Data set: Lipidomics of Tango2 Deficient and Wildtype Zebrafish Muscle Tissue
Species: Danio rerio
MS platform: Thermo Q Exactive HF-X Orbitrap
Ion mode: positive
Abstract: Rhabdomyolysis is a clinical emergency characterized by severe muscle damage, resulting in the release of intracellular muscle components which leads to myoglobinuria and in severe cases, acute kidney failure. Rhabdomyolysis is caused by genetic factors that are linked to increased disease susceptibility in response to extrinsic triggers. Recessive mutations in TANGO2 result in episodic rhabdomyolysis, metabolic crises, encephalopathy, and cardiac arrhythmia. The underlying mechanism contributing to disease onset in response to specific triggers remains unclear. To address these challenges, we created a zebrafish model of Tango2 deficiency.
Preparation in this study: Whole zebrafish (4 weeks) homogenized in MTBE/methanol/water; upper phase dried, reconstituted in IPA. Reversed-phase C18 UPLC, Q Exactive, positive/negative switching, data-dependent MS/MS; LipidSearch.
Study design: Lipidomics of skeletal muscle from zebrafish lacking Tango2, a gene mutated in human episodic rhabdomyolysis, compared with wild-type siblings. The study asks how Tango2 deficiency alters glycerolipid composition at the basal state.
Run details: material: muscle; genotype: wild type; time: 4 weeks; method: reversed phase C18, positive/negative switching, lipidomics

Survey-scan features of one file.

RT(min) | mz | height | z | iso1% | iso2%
10.11 | 1474.0856 | 4.8e6 | - | - | -
10.11 | 1480.0354 | 4.3e6 | - | - | -
10.13 | 1584.1794 | 5.1e7 | 1 | 94 | 56
10.13 | 1512.1412 | 3.0e7 | 1 | 89 | -
10.13 | 1533.1653 | 1.3e7 | - | - | -
10.13 | 549.4883 | 1.3e7 | 1 | 36 | -
10.13 | 1548.1040 | 1.1e7 | 1 | 109 | -
10.13 | 1598.1735 | 1.1e7 | 1 | 90 | -
10.13 | 690.5076 | 1.0e7 | - | - | -
10.13 | 750.5916 | 8.4e6 | - | - | -
10.13 | 1652.2009 | 5.9e6 | - | - | -
10.13 | 1486.0873 | 5.0e6 | - | - | -
10.13 | 788.5229 | 5.0e6 | - | - | -
10.13 | 1625.1750 | 4.7e6 | - | - | -
10.13 | 1561.1127 | 4.5e6 | - | - | -
10.13 | 282.2792 | 4.4e6 | - | - | -
10.13 | 1202.3372 | 4.1e6 | - | - | -
10.13 | 1639.1873 | 3.4e6 | - | - | -
10.13 | 1353.3762 | 3.4e6 | - | - | -
10.13 | 313.2739 | 3.1e6 | - | - | -
10.15 | 1528.1376 | 3.8e7 | 1 | 95 | -
10.15 | 1538.1567 | 3.7e7 | 1 | 98 | -
10.15 | 1626.1866 | 3.4e7 | 1 | 116 | 70
10.15 | 1588.1739 | 2.1e7 | 1 | 94 | -
10.15 | 700.5728 | 1.9e7 | 1 | 38 | -
10.15 | 1614.1739 | 1.7e7 | 1 | 86 | -
10.15 | 1574.1141 | 1.6e7 | 1 | 107 | -
10.15 | 218.8467 | 1.4e7 | - | - | -
10.15 | 1583.1761 | 1.0e7 | - | - | -
10.15 | 1587.1107 | 8.0e6 | - | - | -
10.15 | 1654.1952 | 6.7e6 | 1 | 99 | 83
10.15 | 1686.2086 | 6.5e6 | 1 | 71 | -
10.17 | 615.4990 | 5.5e7 | 1 | 37 | 9
10.17 | 878.6279 | 5.1e7 | 1 | 61 | 21
10.17 | 824.6101 | 4.3e7 | 1 | 30 | -
10.17 | 1642.1819 | 3.7e7 | 1 | 106 | 82
10.17 | 632.5259 | 3.0e7 | - | - | -
10.17 | 830.5693 | 2.7e7 | 1 | 50 | -
10.17 | 1630.1834 | 2.7e7 | 1 | 73 | 45
10.17 | 264.2688 | 2.0e7 | 1 | 23 | -
